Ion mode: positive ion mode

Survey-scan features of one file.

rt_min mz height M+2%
17.42 673.613 3.7e1 -
17.42 744.703 3.7e1 -
17.42 771.483 3.2e1 -
17.42 504.453 2.6e1 -
17.42 754.707 2.3e1 -
17.43 560.504 7.1e1 -
17.43 593.559 6.6e1 -
17.43 566.880 6.2e1 -
17.43 677.654 5.2e1 -
17.43 732.708 4.1e1 -
17.43 740.682 2.5e1 -
17.43 685.633 2.2e1 -
17.43 385.281 1.9e1 -
17.44 603.547 5.8e1 -
17.44 649.632 5.5e1 -
17.44 659.612 5.4e1 -
17.44 575.522 5.1e1 -
17.44 512.515 5.0e1 -
17.44 535.489 4.1e1 -
17.44 480.448 3.5e1 -
17.44 697.631 2.7e1 -
17.45 510.488 6.4e1 -
17.45 631.582 5.8e1 -
17.45 763.497 4.1e1 -
17.45 728.675 3.8e1 -
17.45 492.442 3.3e1 -
17.45 663.641 5.4e1 -
17.45 625.634 4.8e1 -
17.45 506.470 3.0e1 -
17.45 827.386 2.7e1 -
17.45 599.514 2.7e1 -
17.46 905.490 5.9e1 -
17.46 684.613 5.0e1 -
17.46 532.470 4.7e1 -
17.47 1595.013 4.2e1 -
17.47 742.480 4.1e1 -
17.48 1546.985 7.3e1 -
17.49 775.478 7.7e1 -
17.49 705.372 7.3e1 -
17.49 625.314 4.8e1 -
17.49 539.526 4.6e1 -
17.49 840.460 3.9e1 -
17.49 718.699 3.8e1 -
17.49 482.461 3.1e1 -
17.50 839.445 7.1e1 -
17.50 686.433 5.5e1 -
17.50 882.476 5.5e1 -
17.50 496.480 4.3e1 -
17.50 695.485 4.1e1 -
17.50 759.388 7.1e1 -
17.50 623.615 6.5e1 -
17.50 652.661 5.9e1 -
17.50 520.479 4.7e1 -
17.51 631.573 6.1e1 -
17.51 628.576 5.6e1 -
17.51 586.528 5.1e1 -
17.51 659.601 5.1e1 -
17.51 561.498 4.7e1 -
17.51 720.691 4.2e1 -
17.51 728.698 4.0e1 -
17.51 494.461 3.9e1 -
17.51 573.501 3.8e1 -
17.51 559.481 3.4e1 -
17.51 466.425 3.1e1 -
17.52 593.571 7.6e1 -
17.52 628.566 6.6e1 -
17.52 679.674 4.5e1 -
17.52 484.482 3.9e1 -
17.52 506.462 3.8e1 -
17.52 492.449 3.4e1 -
17.52 545.469 2.8e1 -
17.52 935.544 2.7e1 -
17.52 503.417 1.9e1 -
17.53 674.647 7.8e1 -
17.53 678.661 6.8e1 -
17.53 617.568 6.3e1 -
17.53 960.558 6.1e1 -
17.53 265.956 5.5e1 -
17.53 600.544 5.1e1 -
17.53 498.897 5.0e1 -
17.53 549.507 4.8e1 -
17.53 687.637 4.7e1 -
17.53 518.461 4.1e1 -
17.53 557.448 3.9e1 -
17.53 893.467 3.3e1 -
17.53 709.728 2.3e1 -
17.53 452.408 1.6e1 -
17.54 962.558 7.0e1 -
17.54 672.628 6.9e1 -
17.54 551.521 6.1e1 -
17.54 680.684 5.9e1 -
17.54 642.595 5.5e1 -
17.54 512.503 5.4e1 -
17.54 643.576 4.6e1 -
17.55 658.613 7.9e1 -
17.55 678.673 7.0e1 -
17.55 548.510 6.8e1 -
17.55 508.473 5.2e1 -
17.55 714.669 5.1e1 -
17.55 498.489 5.0e1 -
17.55 157.080 4.7e1 -
17.55 421.329 3.7e1 -
17.55 677.670 3.7e1 -
17.55 717.698 2.6e1 -
17.55 1029.556 2.5e1 -
17.56 962.579 7.6e1 -
17.56 685.429 7.4e1 -
17.56 666.675 7.1e1 -
17.56 526.524 6.7e1 -
17.56 115.084 6.5e1 -
17.56 603.540 5.8e1 -
17.56 560.512 5.7e1 -
17.56 572.512 5.0e1 -
17.56 569.570 5.0e1 -
17.56 547.488 3.7e1 -
17.56 543.464 2.2e1 -
17.56 483.464 1.6e1 -
17.56 661.634 6.9e1 -
17.56 702.674 6.4e1 -
17.56 567.559 5.7e1 -
17.56 583.592 5.6e1 -
17.56 577.534 5.3e1 -
17.56 698.652 4.8e1 -
17.56 561.505 4.3e1 -
17.56 629.567 4.2e1 -
17.56 705.690 3.3e1 -
17.56 605.896 3.1e1 -
17.56 468.448 2.5e1 -
17.56 731.712 2.1e1 -
17.56 486.501 2.0e1 -
17.56 754.705 1.5e1 -
17.57 524.506 7.5e1 -
17.57 617.560 7.0e1 -
17.57 649.634 6.0e1 -
17.57 413.262 5.7e1 -
17.57 570.575 5.6e1 -
17.57 600.533 5.0e1 -
17.57 546.503 4.3e1 -
17.57 627.554 4.2e1 -
17.57 541.544 4.1e1 -
17.57 615.545 3.9e1 -
17.57 657.603 3.3e1 -
17.57 509.476 2.3e1 -
17.58 734.760 4.3e1 -
17.58 469.919 3.7e1 -
17.58 555.564 3.6e1 -
17.58 530.829 2.5e1 -
17.58 1028.554 1.3e1 -
17.59 265.959 7.6e1 -
17.59 647.606 5.9e1 -
17.59 157.085 4.0e1 -
17.59 518.461 3.5e1 -
17.59 736.738 2.6e1 -
17.59 743.698 2.4e1 -
17.60 692.694 5.4e1 -
17.60 575.514 5.0e1 -
17.60 421.321 4.5e1 -
17.60 494.442 3.1e1 -
17.60 326.878 2.2e1 -
17.60 462.841 1.5e1 -
17.61 413.268 4.7e1 -
17.61 102.125 4.4e1 -
17.61 100.109 3.7e1 -
17.61 701.646 3.2e1 -
17.61 584.497 3.0e1 -
17.61 422.326 2.3e1 -
17.61 935.529 2.3e1 -
17.61 802.770 4.9e1 -
17.61 870.757 4.1e1 -
17.61 729.673 2.2e1 -
17.61 567.876 1.5e1 -
17.62 802.779 5.4e1 -
17.62 670.616 4.6e1 -
17.62 599.518 4.5e1 -
17.62 686.422 3.6e1 -
17.62 1210.678 3.4e1 -
17.62 447.897 3.2e1 -
17.62 669.591 2.9e1 -
17.62 105.953 2.6e1 -
17.62 713.656 2.6e1 -
17.62 1346.647 2.4e1 -
17.63 809.840 4.3e1 -
17.63 532.461 4.3e1 -
17.63 696.642 3.5e1 -
17.63 542.552 2.9e1 -
17.63 571.482 2.8e1 -
17.64 265.959 7.2e1 -
17.64 1059.774 2.1e1 -
17.64 963.578 2.0e1 -
17.65 1042.783 7.2e1 -
17.65 468.102 6.9e1 -
17.65 704.692 5.6e1 -
17.65 469.916 5.2e1 -
17.65 682.632 3.9e1 -
17.65 627.540 3.7e1 -
17.65 671.621 3.1e1 -
17.65 480.443 2.6e1 -
17.65 107.966 1.5e1 -
17.66 1110.767 6.3e1 -
17.66 589.526 5.5e1 -
